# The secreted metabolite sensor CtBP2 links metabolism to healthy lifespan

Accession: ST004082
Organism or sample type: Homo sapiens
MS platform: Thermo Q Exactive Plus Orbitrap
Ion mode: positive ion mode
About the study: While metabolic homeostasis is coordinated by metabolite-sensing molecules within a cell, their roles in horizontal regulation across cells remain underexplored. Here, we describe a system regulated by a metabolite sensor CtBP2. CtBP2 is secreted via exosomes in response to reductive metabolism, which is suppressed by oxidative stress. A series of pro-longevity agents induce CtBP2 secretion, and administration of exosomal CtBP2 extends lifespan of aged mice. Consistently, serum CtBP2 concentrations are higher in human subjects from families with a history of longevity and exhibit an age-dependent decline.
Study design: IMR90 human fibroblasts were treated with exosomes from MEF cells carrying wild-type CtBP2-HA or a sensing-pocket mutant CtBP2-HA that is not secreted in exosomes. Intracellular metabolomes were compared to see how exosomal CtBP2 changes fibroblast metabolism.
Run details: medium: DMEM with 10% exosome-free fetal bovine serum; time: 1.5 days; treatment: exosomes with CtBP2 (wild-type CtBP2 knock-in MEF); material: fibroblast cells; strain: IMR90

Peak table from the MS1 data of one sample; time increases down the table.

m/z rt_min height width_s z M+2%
61.040 2.01 1.5e4 96 - -
99.044 2.02 1.4e4 34 - -
150.969 2.09 1.1e5 72 - -
168.979 2.09 3.8e4 62 - -
65.060 2.14 1.3e5 61 - -
141.091 2.14 1.6e4 7 - -
88.112 2.16 3.4e4 20 - -
205.143 2.16 2.2e4 76 - -
113.060 2.16 1.5e4 6 - -
118.086 2.17 1.3e5 10 - -
142.068 2.17 1.2e4 96 - -
69.113 2.18 6.2e4 7 - -
113.060 2.18 1.4e4 6 - -
87.080 2.19 4.2e4 20 - -
118.086 2.22 1.3e5 4 - -
69.113 2.23 6.2e4 8 - -
69.112 2.24 1.8e4 2 - -
141.091 2.24 1.7e4 5 - -
118.086 2.27 1.3e5 3 - -
181.987 2.27 3.2e4 47 - -
653.071 2.28 1.3e4 98 - -
101.060 2.29 1.6e4 97 - -
141.091 2.29 1.6e4 3 - -
99.044 2.30 1.4e4 12 - -
141.091 2.32 1.5e4 3 - -
113.060 2.32 1.5e4 6 1 -
169.086 2.32 1.1e4 9 - -
74.096 2.33 6.5e4 98 - -
73.065 2.33 5.3e4 22 - -
164.984 2.33 2.2e4 20 - -
118.086 2.34 1.3e5 4 - -
158.117 2.36 1.6e4 98 - -
180.979 2.36 1.3e4 5 - -
122.096 2.38 1.8e4 98 - -
624.033 2.40 2.1e4 98 - -
201.112 2.42 1.2e4 98 - -
194.117 2.45 1.9e4 99 - -
113.060 2.47 1.6e4 10 - -
118.086 2.48 1.2e5 5 - -
115.075 2.48 1.6e4 98 - -
169.086 2.48 1.2e4 8 - -
87.080 2.49 4.1e4 37 - -
74.060 2.49 2.3e4 96 - -
224.128 2.52 2.3e4 99 - -
118.086 2.54 1.3e5 2 - -
215.128 2.54 2.2e4 98 - -
69.112 2.54 1.8e4 4 - -
141.091 2.54 1.8e4 20 - -
157.086 2.54 1.6e4 98 - -
113.060 2.54 1.5e4 5 - -
69.113 2.55 6.2e4 17 - -
169.086 2.57 1.1e4 3 - -
118.086 2.58 1.2e5 6 - -
77.023 2.59 1.9e4 97 - -
218.138 2.59 1.3e4 98 - -
83.085 2.62 1.4e4 97 - -
73.065 2.62 5.3e4 23 - -
167.013 2.66 3.0e4 98 1 -
201.102 2.66 1.2e4 98 - -
69.113 2.67 6.0e4 9 - -
88.112 2.67 3.7e4 46 - -
113.060 2.69 1.4e4 18 - -
87.044 2.70 1.2e4 97 - -
65.060 2.71 1.3e5 5 - -
91.039 2.71 2.4e4 96 - -
118.086 2.72 1.3e5 4 - -
69.113 2.74 6.2e4 3 - -
69.112 2.75 1.7e4 5 - -
118.086 2.80 1.2e5 6 - -
69.113 2.80 5.9e4 5 - -
160.990 2.80 3.0e4 10 - -
118.086 2.85 1.2e5 4 - -
141.091 2.86 1.6e4 9 - -
69.113 2.92 6.0e4 13 - -
69.113 2.94 5.9e4 4 - -
667.086 2.95 5.3e4 98 - -
99.044 2.97 1.4e4 45 - -
118.086 2.98 1.3e5 11 - -
69.112 2.99 1.8e4 3 - -
222.170 2.99 1.6e4 98 - -
141.091 3.00 1.5e4 12 - -
160.990 3.02 3.6e4 12 - -
73.065 3.03 4.8e4 4 - -
113.060 3.04 1.3e4 2 - -
87.080 3.05 4.1e4 12 - -
150.969 3.07 9.8e4 24 1 3
84.960 3.07 2.9e4 98 - -
181.987 3.07 2.8e4 35 - -
191.972 3.07 2.0e4 5 - -
69.113 3.07 6.1e4 7 - -
73.065 3.07 4.9e4 8 - -
644.010 3.07 2.1e4 98 - -
69.112 3.08 1.7e4 5 - -
69.112 3.10 1.4e4 3 - -
623.032 3.12 1.5e5 99 - -
69.113 3.13 6.0e4 4 - -
118.086 3.13 1.2e5 5 - -
113.060 3.13 1.3e4 7 1 -
99.044 3.14 1.2e4 7 - -
169.086 3.14 1.1e4 9 - -
166.986 3.16 1.1e4 39 - -
711.154 3.20 1.5e5 2 - -
879.241 3.20 1.5e5 2 1 -
753.134 3.20 1.3e5 2 - -
627.193 3.20 1.2e5 3 - -
795.115 3.20 1.1e5 2 - -
837.095 3.20 7.7e4 3 - -
879.075 3.20 6.8e4 2 - -
822.601 3.20 6.7e4 2 1 66
850.587 3.20 5.9e4 2 1 -
585.213 3.20 5.3e4 3 - -
60.301 3.20 4.9e4 2 - -
74.295 3.20 2.0e4 2 - -
850.920 3.20 1.9e4 2 - -
119.906 3.20 1.6e4 2 - -
302.368 3.20 1.5e4 2 - -
167.012 3.20 1.5e4 3 - -
83.624 3.20 1.4e4 2 - -
69.742 3.20 1.3e4 3 - -
79.990 3.20 1.3e4 5 - -
88.289 3.20 1.3e4 2 - -
72.710 3.20 1.2e4 3 - -
712.154 3.20 1.4e5 3 1 27
629.690 3.20 1.2e5 4 - -
754.134 3.20 1.2e5 3 1 30
669.174 3.20 1.2e5 3 - -
796.114 3.20 1.2e5 2 1 26
851.253 3.20 1.2e5 2 1 33
838.094 3.20 1.1e5 3 1 -
823.267 3.20 9.9e4 3 1 -
879.907 3.20 9.4e4 3 1 -
628.193 3.20 9.4e4 3 - -
851.920 3.20 8.9e4 3 1 24
60.524 3.20 8.8e4 2 - -
823.933 3.20 8.4e4 3 1 -
852.586 3.20 7.9e4 3 1 -
880.075 3.20 7.7e4 3 1 27
69.631 3.20 7.2e4 3 - -
586.212 3.20 5.5e4 3 1 -
795.280 3.20 4.6e4 3 - -
630.191 3.20 3.8e4 2 - -
78.960 3.20 3.3e4 3 - -
878.909 3.20 2.7e4 2 - -
149.002 3.20 2.0e4 4 - -
74.406 3.20 1.9e4 2 - -
73.330 3.20 1.8e4 2 - -
279.972 3.20 1.7e4 2 - -
797.278 3.20 1.6e4 3 - -
126.058 3.20 1.5e4 2 - -
881.573 3.21 1.2e5 4 1 13
670.174 3.21 1.0e5 3 1 -
352.815 3.21 5.0e4 2 - -
520.739 3.21 2.9e4 3 - -
795.946 3.21 2.9e4 3 - -
132.958 3.21 2.8e4 3 - -
79.182 3.21 1.9e4 3 - -
696.647 3.21 1.2e4 3 - -
60.746 3.21 1.2e4 2 - -
290.840 3.22 7.3e4 4 - -
268.854 3.22 1.8e4 5 - -
825.598 3.22 1.5e4 3 - -
290.860 3.22 1.5e4 4 - -
610.718 3.22 1.4e4 4 - -
206.876 3.22 1.4e4 4 - -
209.057 3.22 1.3e4 3 - -
378.804 3.23 1.4e5 5 1 -
840.093 3.23 2.9e4 4 1 -
239.068 3.23 2.4e4 13 - -
320.857 3.23 1.7e4 4 - -
262.852 3.23 1.6e4 5 - -
572.741 3.23 1.4e4 5 - -
488.780 3.23 1.4e4 4 - -
558.725 3.23 1.4e4 4 - -
600.693 3.23 1.4e4 4 - -
631.691 3.23 1.2e4 5 - -
656.703 3.23 1.1e4 2 - -
743.945 3.24 7.9e4 7 1 -
429.240 3.24 2.4e4 16 - -
632.686 3.24 2.4e4 5 - -
716.647 3.24 2.1e4 4 - -
757.629 3.24 1.8e4 3 - -
101.000 3.24 1.6e4 8 - -
210.888 3.24 1.4e4 4 - -
548.724 3.25 5.4e4 5 - -
253.083 3.25 3.2e4 16 - -
274.873 3.25 3.1e4 5 - -
194.117 3.25 2.3e4 66 - -
526.757 3.25 2.3e4 4 - -
358.834 3.25 2.2e4 4 - -
436.777 3.25 2.1e4 5 - -
442.795 3.25 2.0e4 2 - -
190.912 3.25 1.8e4 3 - -
306.841 3.25 1.5e4 4 - -
255.099 3.25 1.3e4 12 - -
528.755 3.25 1.2e4 3 - -
210.882 3.26 9.2e4 5 - -
213.052 3.26 2.8e4 19 - -
197.057 3.26 2.6e4 16 - -
73.330 3.26 2.4e4 3 - -
176.875 3.26 2.2e4 4 - -
